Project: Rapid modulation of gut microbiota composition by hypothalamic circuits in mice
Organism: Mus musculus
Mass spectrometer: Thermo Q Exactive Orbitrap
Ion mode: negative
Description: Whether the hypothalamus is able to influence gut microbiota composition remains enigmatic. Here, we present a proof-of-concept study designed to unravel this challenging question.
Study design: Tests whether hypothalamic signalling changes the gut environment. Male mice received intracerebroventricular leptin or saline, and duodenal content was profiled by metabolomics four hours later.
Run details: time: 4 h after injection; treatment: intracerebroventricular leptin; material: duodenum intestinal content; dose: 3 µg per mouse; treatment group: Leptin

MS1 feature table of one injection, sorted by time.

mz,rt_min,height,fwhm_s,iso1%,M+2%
454.2669,8.59,1.8e5,16,-,-
461.2406,8.59,1.8e5,19,-,-
112.9889,8.59,1.6e5,19,-,-
120.0137,8.59,1.4e5,22,-,-
85.0299,8.59,1.4e5,13,-,-
150.9989,8.59,1.4e5,45,-,-
526.3238,8.59,1.3e5,13,-,-
127.0162,8.59,1.2e5,19,-,-
362.1751,8.59,1.0e5,13,-,-
239.0775,8.59,9.0e4,13,-,-
403.2007,8.59,8.3e4,22,-,-
140.0365,8.59,6.8e4,29,-,-
143.0361,8.59,6.7e4,35,-,-
158.0581,8.59,6.7e4,13,-,-
405.2141,8.59,6.1e4,16,-,-
117.0571,8.59,5.9e4,26,-,-
567.3517,8.59,5.7e4,16,-,-
269.0876,8.59,5.4e4,29,-,-
84.9436,8.59,5.3e4,22,-,-
193.0365,8.59,5.1e4,32,-,-
114.0208,8.59,4.9e4,29,-,-
137.0367,8.59,4.6e4,29,-,-
92.0351,8.59,4.4e4,22,-,-
296.6074,8.59,4.1e4,16,-,-
114.9910,8.59,4.1e4,25,-,-
94.0122,8.59,3.9e4,36,-,-
145.0630,8.59,2.8e4,29,-,-
140.9873,8.64,7.7e5,16,-,-
322.1540,8.64,6.8e5,10,-,-
296.6171,8.64,5.8e5,13,-,-
68.9958,8.64,5.2e5,42,-,-
289.0692,8.64,2.7e5,9,-,-
242.0521,8.64,2.5e5,10,-,-
407.2062,8.64,2.5e5,13,-,-
190.9293,8.64,2.2e5,26,-,-
166.9947,8.64,2.2e5,45,-,-
135.9721,8.64,2.2e5,13,-,-
592.2253,8.64,2.1e5,19,-,-
182.9979,8.64,1.7e5,48,-,-
66.0097,8.64,1.5e5,39,-,-
500.3085,8.64,1.5e5,9,-,-
557.3307,8.64,1.5e5,16,-,-
528.2379,8.64,1.4e5,13,-,-
130.9312,8.64,1.4e5,19,-,-
442.2671,8.64,1.4e5,16,-,-
182.9809,8.64,1.3e5,48,-,-
229.0060,8.64,1.2e5,39,-,-
456.2823,8.64,1.1e5,16,-,-
178.9782,8.64,8.4e4,39,-,-
84.0096,8.64,7.8e4,138,-,-
144.9929,8.64,7.8e4,35,-,-
433.2127,8.64,6.9e4,22,-,-
138.0321,8.64,6.6e4,39,-,-
168.9822,8.64,5.8e4,26,-,-
73.9708,8.64,5.8e4,110,-,-
128.9609,8.64,5.7e4,19,-,-
121.0056,8.64,5.3e4,22,-,-
528.3034,8.64,4.1e4,19,-,-
125.0257,8.64,3.6e4,46,-,-
183.0552,8.64,3.5e4,26,-,-
516.2670,8.70,7.5e5,10,-,-
237.1013,8.70,6.9e5,16,-,-
496.2736,8.70,4.8e5,16,28,-
294.6013,8.70,4.5e5,13,-,-
80.9656,8.70,4.2e5,13,-,-
482.2981,8.70,3.9e5,10,-,-
298.1771,8.70,2.5e5,26,-,-
522.2697,8.70,2.0e5,10,-,-
289.6162,8.70,2.0e5,16,-,-
239.0983,8.70,1.9e5,16,-,-
182.9828,8.70,1.9e5,35,-,-
585.2681,8.70,1.8e5,16,-,-
230.9986,8.70,1.7e5,45,-,-
121.0307,8.70,1.1e5,42,-,-
146.9398,8.70,9.0e4,22,-,-
103.0048,8.70,7.7e4,19,-,-
435.2263,8.70,5.5e4,16,-,-
156.0063,8.70,5.5e4,26,-,-
229.1558,8.70,5.4e4,32,-,-
94.9725,8.70,4.3e4,19,-,-
304.2361,8.70,3.6e4,29,-,-
316.1878,8.75,4.7e5,13,-,-
124.0164,8.75,1.7e5,13,-,-
218.0462,8.75,1.7e5,10,-,-
91.0171,8.75,6.3e4,29,-,-
343.1990,8.81,3.6e5,19,-,-
687.5403,8.81,1.8e5,13,-,-
141.9249,8.81,4.9e4,26,-,-
358.1985,8.86,7.4e5,23,-,-
449.2170,8.86,7.0e5,16,-,-
588.3309,8.86,6.7e5,10,-,-
233.0968,8.86,5.1e5,19,-,-
413.2405,8.86,5.0e5,13,-,-
393.1907,8.86,4.9e5,13,-,-
425.1634,8.86,3.3e5,10,-,-
723.5220,8.86,1.5e5,13,-,-
340.1103,8.86,1.5e5,16,-,-
304.1337,8.86,1.5e5,23,-,-
395.1882,8.86,1.3e5,23,-,-
478.2433,8.86,8.9e4,16,-,-
